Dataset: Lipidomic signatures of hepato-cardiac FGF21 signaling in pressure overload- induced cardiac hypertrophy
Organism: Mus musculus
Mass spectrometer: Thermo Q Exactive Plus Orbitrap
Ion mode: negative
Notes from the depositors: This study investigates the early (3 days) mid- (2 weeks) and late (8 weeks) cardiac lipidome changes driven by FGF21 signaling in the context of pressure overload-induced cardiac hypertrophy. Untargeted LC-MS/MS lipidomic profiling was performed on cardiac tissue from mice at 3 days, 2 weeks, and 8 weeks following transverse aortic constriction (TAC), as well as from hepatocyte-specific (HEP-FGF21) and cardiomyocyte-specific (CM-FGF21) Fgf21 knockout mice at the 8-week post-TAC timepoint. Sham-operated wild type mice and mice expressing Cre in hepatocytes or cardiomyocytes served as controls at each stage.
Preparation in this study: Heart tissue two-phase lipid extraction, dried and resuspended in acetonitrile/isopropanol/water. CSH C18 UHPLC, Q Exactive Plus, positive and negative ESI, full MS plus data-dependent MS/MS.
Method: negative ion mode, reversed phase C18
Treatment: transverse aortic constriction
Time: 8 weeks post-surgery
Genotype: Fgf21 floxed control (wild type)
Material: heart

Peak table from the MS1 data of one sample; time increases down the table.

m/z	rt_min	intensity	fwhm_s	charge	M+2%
176.8582	3.13	8.2e4	5	-	-
340.2036	3.17	1.5e5	119	-	-
815.4876	3.18	2.2e5	4	1	19
210.8478	3.18	1.0e5	11	-	-
209.8798	3.18	6.9e4	108	-	-
231.9312	3.18	6.4e4	3	-	-
246.8948	3.18	6.0e4	12	-	-
218.8773	3.19	1.3e5	32	-	-
171.8842	3.24	3.2e5	81	-	-
222.8736	3.25	6.5e4	64	-	-
176.8578	3.25	6.1e4	5	-	-
187.8878	3.26	3.6e5	13	-	-
206.9719	3.26	9.1e4	44	-	-
184.8887	3.28	3.8e5	22	-	-
158.8919	3.28	3.6e5	147	-	-
326.1881	3.28	2.4e5	148	-	-
425.3070	3.28	1.6e5	3	1	-
210.8478	3.28	8.9e4	7	-	-
203.8773	3.28	8.2e4	94	-	-
219.8747	3.29	1.7e5	103	-	-
204.9395	3.30	3.4e5	27	-	-
178.8577	3.30	1.8e5	33	-	-
173.8812	3.30	1.0e5	101	-	-
882.5512	3.31	8.3e4	10	1	-
161.8928	3.33	3.5e5	19	-	-
791.4876	3.35	1.7e5	4	1	-
176.8583	3.35	7.5e4	12	-	-
624.4250	3.38	2.7e5	5	1	-
834.5512	3.38	8.1e4	9	-	-
210.8478	3.38	7.4e4	8	-	-
650.4409	3.39	8.7e4	6	-	-
767.4873	3.44	2.0e5	5	1	-
407.2478	3.46	2.1e5	4	-	-
178.8577	3.46	1.6e5	8	-	-
794.4989	3.46	6.8e4	8	1	-
212.9973	3.48	5.9e4	22	-	-
176.8582	3.51	6.3e4	4	-	-
161.8928	3.53	3.6e5	12	-	-
879.5045	3.57	6.8e4	3	-	-
204.9395	3.58	3.8e5	5	-	-
303.8664	3.59	5.8e4	33	-	-
341.8846	3.62	1.6e5	113	-	-
212.8486	3.62	1.4e5	177	-	-
633.4376	3.62	6.0e4	3	-	-
383.1902	3.63	3.9e5	5	1	-
399.1848	3.63	3.7e5	4	-	-
859.5883	3.63	2.2e5	8	1	19
461.1445	3.63	2.1e5	3	-	-
455.1462	3.63	1.3e5	3	-	-
459.1436	3.63	1.2e5	4	-	-
458.1451	3.63	1.2e5	3	-	-
460.1455	3.63	1.0e5	3	-	-
762.6009	3.63	9.3e4	8	1	-
176.8582	3.63	8.7e4	8	-	-
615.1021	3.63	8.4e4	4	-	-
463.1467	3.63	8.1e4	3	-	-
309.1746	3.63	7.4e4	5	-	-
588.0834	3.63	5.9e4	3	-	-
198.8635	3.65	2.7e5	45	-	-
236.8414	3.65	1.2e5	90	-	-
855.5035	3.66	1.1e5	5	-	-
218.8771	3.66	1.0e5	3	-	-
401.0059	3.66	6.9e4	18	-	-
806.5352	3.67	7.4e4	4	-	-
214.8507	3.67	6.8e4	128	-	-
604.4624	3.68	6.5e4	4	-	-
870.5300	3.70	8.3e4	7	1	-
179.8590	3.71	1.1e5	162	-	-
204.9395	3.73	3.6e5	9	-	-
161.8928	3.76	3.6e5	8	-	-
210.8479	3.76	9.6e4	21	-	-
211.8492	3.77	7.2e4	59	-	-
245.9032	3.78	6.9e4	74	-	-
176.8583	3.81	7.7e4	11	-	-
177.8878	3.81	5.7e4	126	-	-
161.8928	3.84	3.2e5	4	-	-
210.8478	3.85	9.2e4	6	-	-
206.8783	3.85	7.4e4	115	-	-
243.8152	3.85	6.5e4	41	-	-
867.5193	3.86	3.1e5	4	1	14
176.8583	3.86	7.7e4	8	-	-
662.4646	3.86	6.3e4	4	-	-
242.8164	3.86	5.8e4	154	-	-
854.4988	3.88	1.6e5	6	1	-
843.5193	3.88	1.4e5	5	1	-
782.4774	3.89	1.4e5	7	1	-
819.5193	3.90	2.9e5	5	1	-
209.8220	3.90	7.0e4	57	-	-
218.8772	3.91	1.5e5	17	-	-
767.4874	3.92	9.0e4	8	1	-
346.1777	3.92	7.0e4	4	-	-
564.3446	3.92	6.4e4	3	-	-
184.8887	3.96	3.8e5	14	-	-
880.5143	3.96	2.3e5	7	-	-
210.8478	3.96	9.0e4	7	-	-
764.4664	3.96	8.1e4	4	1	-
205.8769	3.97	1.4e5	110	-	-
182.8605	3.97	1.0e5	178	-	-
206.8500	3.97	8.7e4	177	-	-
611.0343	3.97	5.7e4	11	-	-
247.8921	3.99	1.7e5	88	-	-
218.8771	3.99	1.5e5	3	-	-
201.8790	3.99	1.1e5	106	-	-
182.8555	3.99	7.6e4	164	-	-
204.9395	4.00	3.9e5	11	-	-
180.8549	4.00	6.0e4	105	-	-
896.5458	4.02	3.7e5	6	1	17
338.8580	4.02	2.7e5	122	1	-
846.5299	4.02	2.2e5	6	1	-
293.1795	4.02	5.9e4	27	-	-
177.8589	4.03	1.7e5	175	-	-
174.8598	4.03	1.6e5	189	-	-
210.8477	4.03	7.9e4	4	-	-
178.8577	4.04	1.8e5	33	-	-
176.8582	4.04	7.9e4	7	-	-
822.5301	4.05	1.5e5	8	-	-
204.8781	4.05	1.2e5	111	-	-
300.8656	4.05	5.9e4	74	-	-
249.8258	4.05	5.8e4	60	-	-
161.8928	4.07	3.4e5	9	-	-
218.8772	4.07	1.3e5	17	-	-
178.9767	4.07	6.4e4	30	-	-
339.7881	4.07	5.9e4	56	-	-
172.0967	4.08	2.8e5	21	1	-
245.8158	4.08	7.9e4	90	-	-
298.8673	4.09	9.2e4	123	-	-
337.8559	4.09	7.6e4	123	-	-
239.8171	4.09	6.0e4	79	-	-
207.8777	4.10	1.8e5	109	-	-
830.4989	4.10	1.8e5	8	1	19
176.8582	4.10	7.9e4	11	-	-
204.9395	4.11	3.7e5	17	-	-
161.8928	4.11	3.3e5	9	-	-
881.5195	4.13	2.9e5	5	1	21
855.5036	4.14	1.1e5	5	-	-
910.5826	4.14	6.0e4	6	-	-
869.5348	4.15	1.0e5	5	1	-
793.5034	4.16	7.0e4	5	-	-
210.8478	4.19	1.0e5	12	-	-
856.5124	4.19	8.7e4	11	-	-
817.5032	4.20	7.1e4	5	-	-
795.5190	4.22	1.1e5	6	1	-
376.8361	4.22	8.9e4	57	-	-
758.4773	4.24	7.8e4	10	1	-
717.4718	4.26	8.4e4	6	1	-
772.5143	4.26	6.0e4	9	1	-
806.4987	4.27	6.6e4	9	-	-
822.5300	4.30	2.2e5	9	-	-
301.8663	4.30	8.8e4	101	-	-
761.5458	4.34	7.1e4	6	1	-
333.8566	4.35	4.0e5	115	-	-
161.8928	4.35	3.8e5	10	-	-
330.8575	4.35	3.3e5	114	-	-
652.4564	4.35	2.9e5	6	1	-
335.8566	4.35	2.7e5	116	-	-
332.8559	4.35	2.4e5	112	-	-
178.8577	4.35	1.9e5	12	-	-
218.8772	4.35	1.5e5	13	-	-
241.8251	4.35	1.0e5	65	-	-
302.8652	4.35	1.0e5	88	-	-
176.8582	4.35	8.4e4	23	-	-
366.8073	4.35	7.6e4	15	-	-
198.8635	4.37	2.4e5	70	-	-
304.8660	4.37	1.1e5	124	-	-
743.4876	4.39	1.6e5	11	-	-
210.8477	4.39	7.7e4	4	-	-
245.0039	4.42	8.3e4	13	-	-
215.8453	4.42	6.5e4	62	-	-
933.4231	4.44	9.9e4	5	1	-
938.5930	4.44	9.0e4	5	-	-
359.8460	4.44	8.4e4	31	-	-
228.9051	4.44	7.8e4	31	-	-
319.0023	4.44	7.2e4	11	-	-
884.4182	4.44	6.8e4	5	-	-
932.4243	4.45	8.3e4	4	-	-
860.5458	4.45	7.9e4	7	1	-
543.0466	4.45	5.8e4	12	-	-
210.8477	4.46	6.7e4	5	-	-
898.5616	4.49	1.8e5	6	1	19
262.9949	4.50	6.9e4	27	-	-
834.5302	4.53	9.1e4	5	1	-
874.5616	4.54	1.3e5	6	1	-
211.8492	4.54	5.7e4	14	-	-
795.5190	4.56	9.8e4	6	1	-
244.8290	4.56	7.2e4	66	-	-
745.5037	4.56	5.7e4	5	-	-
178.8577	4.57	1.5e5	8	-	-
293.1796	4.58	5.8e4	22	-	-
176.8582	4.61	8.0e4	17	-	-
744.4916	4.61	5.9e4	5	-	-
856.5508	4.62	7.6e4	6	-	-
212.9101	4.63	1.4e5	46	-	-
973.4754	4.63	1.1e5	6	1	-
226.9086	4.63	1.1e5	62	-	-
821.5350	4.63	7.8e4	11	-	-
176.9969	4.63	5.9e4	55	-	-
841.5360	4.64	1.0e5	5	1	-
938.5240	4.64	8.3e4	5	1	-
764.5249	4.64	7.7e4	8	-	-
972.4766	4.64	7.0e4	6	-	-
349.8170	4.65	9.4e4	42	-	-
212.9972	4.65	7.3e4	4	-	-
583.0398	4.65	6.5e4	7	-	-
907.5352	4.68	1.5e5	5	1	-
710.4773	4.69	6.1e4	5	-	-
820.5145	4.69	5.8e4	5	-	-
183.8551	4.69	5.7e4	34	-	-
187.8878	4.71	3.9e5	17	-	-
772.4937	4.71	1.8e5	5	1	-
804.4983	4.71	1.1e5	4	1	-
234.9995	4.71	7.7e4	21	-	-
749.5452	4.72	1.6e5	6	1	-
363.0091	4.72	6.1e4	11	-	-
218.1292	4.72	5.7e4	79	-	-
860.5461	4.77	2.8e5	6	1	-
806.4983	4.77	1.3e5	8	1	-
178.8576	4.77	1.2e5	9	-	-
158.0810	4.78	3.6e5	159	-	-
788.5234	4.80	7.4e4	10	-	-
997.4759	4.80	6.3e4	13	1	-
786.5092	4.81	1.3e5	6	1	-
731.4876	4.81	6.7e4	6	-	-
230.9881	4.81	5.9e4	17	-	-
908.5824	4.83	1.6e5	6	1	-
748.5142	4.83	7.9e4	11	-	-
206.9878	4.83	6.2e4	16	-	-
417.0171	4.83	6.1e4	17	-	-
185.0021	4.84	6.0e4	22	-	-
178.8577	4.85	1.5e5	4	-	-
798.5299	4.86	3.5e5	6	1	15
243.9528	4.86	7.4e4	9	-	-
832.5143	4.87	2.3e5	8	-	-
559.0408	4.90	6.6e4	16	-	-
321.0179	4.90	6.2e4	67	-	-
942.5479	4.91	1.7e5	11	-	-
796.5135	4.91	1.2e5	9	1	-
341.8577	4.91	8.7e4	5	-	-
162.9975	4.91	7.9e4	86	-	-
573.0369	4.91	6.3e4	14	-	-
631.0411	4.91	5.8e4	28	-	-
812.5455	4.92	8.1e4	4	1	-
159.0550	4.92	8.1e4	4	-	-
212.9971	4.92	8.0e4	14	-	-
305.0231	4.92	7.9e4	9	-	-
474.2861	4.92	6.2e4	11	-	-
988.5380	4.94	3.6e5	10	1	25
1022.4917	4.94	2.2e5	10	-	-
725.6417	4.94	2.1e5	11	1	-
828.5187	4.94	1.6e5	9	-	-
465.0179	4.94	9.2e4	18	-	-
701.5843	4.94	8.0e4	12	-	-
235.9304	4.94	7.8e4	21	-	-
389.0059	4.94	7.6e4	12	-	-
623.0335	4.94	6.4e4	11	-	-
487.0205	4.94	6.1e4	61	-	-
161.8928	4.96	3.8e5	67	-	-
198.9409	4.96	3.6e5	62	-	-
1023.4908	4.96	3.3e5	12	1	32
864.5323	4.96	2.5e5	8	-	-
200.9391	4.96	2.5e5	46	-	-
180.9723	4.96	9.1e4	11	-	-
551.0334	4.96	9.1e4	9	-	-
236.9952	4.96	8.4e4	62	-	-
327.0075	4.96	7.2e4	11	-	-
279.0063	4.96	6.7e4	53	-	-
298.9962	4.96	6.6e4	8	-	-
315.0075	4.96	6.6e4	9	-	-
675.0467	4.96	6.5e4	17	-	-
277.0104	4.96	6.3e4	19	-	-
331.0025	4.96	6.2e4	23	-	-
196.8779	4.96	5.8e4	10	-	-
295.0012	4.96	5.7e4	34	-	-
707.0528	4.96	5.7e4	11	-	-
433.0481	4.96	5.7e4	8	-	-
891.5509	4.98	3.1e5	11	1	18
206.9416	4.98	2.5e5	80	-	-
746.6144	4.98	2.2e5	9	1	-
241.0100	4.98	1.5e5	14	-	-
790.5032	4.98	1.2e5	7	1	-
353.0244	4.98	1.0e5	14	-	-
235.1084	4.98	8.8e4	5	-	-
238.9319	4.98	8.7e4	13	-	-
561.0370	4.98	8.3e4	40	-	-
230.9871	4.98	8.0e4	7	-	-
653.0446	4.98	6.2e4	17	-	-
505.0119	4.98	6.2e4	16	-	-
661.0311	4.98	6.0e4	13	-	-
249.0154	4.98	5.8e4	12	-	-
203.9401	4.99	2.3e5	63	-	-
236.9299	4.99	1.5e5	76	-	-
909.4227	4.99	1.1e5	5	-	-
234.9290	4.99	1.1e5	14	-	-
230.9311	4.99	9.4e4	12	-	-
943.5515	4.99	9.4e4	12	-	-
340.8597	4.99	9.0e4	11	-	-
860.4190	4.99	8.5e4	4	-	-
539.0343	4.99	7.9e4	17	-	-
274.9957	4.99	7.8e4	79	-	-
537.0178	4.99	7.3e4	27	-	-
485.0243	4.99	7.3e4	18	-	-
595.0222	4.99	7.2e4	19	-	-
169.0070	4.99	6.9e4	22	-	-
160.9726	4.99	6.7e4	42	-	-
289.0116	4.99	6.7e4	39	-	-
607.0395	4.99	6.7e4	4	-	-
533.0424	4.99	6.4e4	32	-	-
461.0236	4.99	6.4e4	9	-	-
483.0453	4.99	6.3e4	25	-	-
579.0277	4.99	6.3e4	43	-	-
619.0210	4.99	6.2e4	15	-	-
527.0149	4.99	6.1e4	24	-	-
557.0252	4.99	6.1e4	20	-	-
284.9969	4.99	5.7e4	55	-	-
865.5359	5.01	1.2e5	10	1	-
371.0150	5.01	7.1e4	73	-	-
814.5178	5.01	6.7e4	5	-	-
194.9876	5.01	6.5e4	9	-	-
276.9916	5.01	6.4e4	16	-	-
245.0040	5.01	6.4e4	12	-	-
335.0138	5.01	6.2e4	15	-	-
623.0539	5.01	5.8e4	9	-	-
511.0395	5.02	9.1e4	12	-	-
161.8882	5.02	8.3e4	20	-	-
383.0154	5.02	7.7e4	56	-	-
815.5618	5.02	7.6e4	38	-	-
156.0653	5.02	6.5e4	88	-	-
379.0404	5.02	5.7e4	18	-	-
158.0809	5.03	3.8e5	13	-	-
763.6039	5.03	1.3e5	12	-	-
369.0362	5.03	6.3e4	65	-	-
509.0240	5.03	6.3e4	24	-	-
515.0149	5.03	6.1e4	64	-	-
543.0464	5.03	5.8e4	69	-	-
166.0861	5.04	7.7e4	47	-	-
806.5351	5.04	7.5e4	8	-	-
230.9880	5.04	7.0e4	16	-	-
429.0369	5.04	6.2e4	45	-	-
909.5505	5.04	5.9e4	4	-	-
403.0213	5.04	5.8e4	32	-	-
253.1193	5.04	5.7e4	39	-	-
205.0085	5.05	6.1e4	12	-	-
577.0316	5.05	5.9e4	41	-	-
342.8554	5.06	9.6e4	22	-	-
212.9971	5.06	6.2e4	11	-	-
226.9086	5.08	9.4e4	9	-	-
308.9980	5.08	6.2e4	47	-	-
338.8578	5.11	1.2e5	14	-	-
183.9161	5.13	1.1e5	10	-	-
419.0328	5.13	8.9e4	22	-	-
182.9182	5.13	7.0e4	9	-	-
201.8581	5.14	2.9e5	13	-	-
258.9007	5.14	2.1e5	14	-	-
248.8256	5.14	2.1e5	14	-	-
198.9034	5.14	1.7e5	9	-	-
243.9056	5.14	1.5e5	12	-	-
216.8531	5.14	1.3e5	12	-	-
332.8558	5.14	1.2e5	13	-	-
719.4876	5.14	1.1e5	8	-	-
217.8776	5.14	1.1e5	9	-	-
200.8503	5.14	9.3e4	12	-	-
227.9065	5.14	9.3e4	10	-	-
171.8841	5.14	6.7e4	8	-	-
176.8580	5.14	6.4e4	7	-	-
818.5137	5.14	6.3e4	3	1	-
241.8251	5.14	6.1e4	10	-	-
268.9855	5.14	5.7e4	72	-	-
247.8922	5.16	6.0e4	8	-	-
307.0022	5.16	5.9e4	53	-	-
242.8232	5.17	2.5e5	13	-	-
245.8242	5.17	2.4e5	13	-	-
333.8565	5.17	2.2e5	13	-	-
765.5768	5.17	1.5e5	6	1	-
178.8573	5.17	1.3e5	14	-	-
335.8566	5.17	1.2e5	13	-	-
240.9111	5.17	8.5e4	10	-	-
878.5925	5.17	7.9e4	5	1	-
228.9052	5.17	6.9e4	17	-	-
413.0057	5.17	6.2e4	9	-	-
197.8557	5.17	5.9e4	10	-	-
198.8635	5.18	1.6e5	12	-	-
895.5353	5.18	9.7e4	4	-	-
853.5356	5.18	7.2e4	2	-	-
274.8960	5.18	6.7e4	10	-	-
985.4761	5.18	5.8e4	3	-	-
244.8228	5.19	3.9e5	14	-	-
204.9395	5.19	3.7e5	12	-	-
336.8561	5.19	3.1e5	13	-	-
202.8563	5.19	8.7e4	13	-	-
359.8460	5.19	7.6e4	12	-	-
240.8249	5.20	3.7e5	14	-	-
808.5141	5.20	9.1e4	13	-	-
210.8470	5.20	7.8e4	12	-	-
298.8670	5.20	5.9e4	10	-	-
245.0039	5.20	5.8e4	8	-	-
330.8575	5.21	1.8e5	14	-	-
924.5771	5.21	9.7e4	7	-	-
832.5506	5.21	7.8e4	13	-	-
1271.7484	5.21	6.9e4	4	-	-
643.0404	5.21	6.2e4	57	-	-
264.9906	5.21	6.0e4	37	-	-
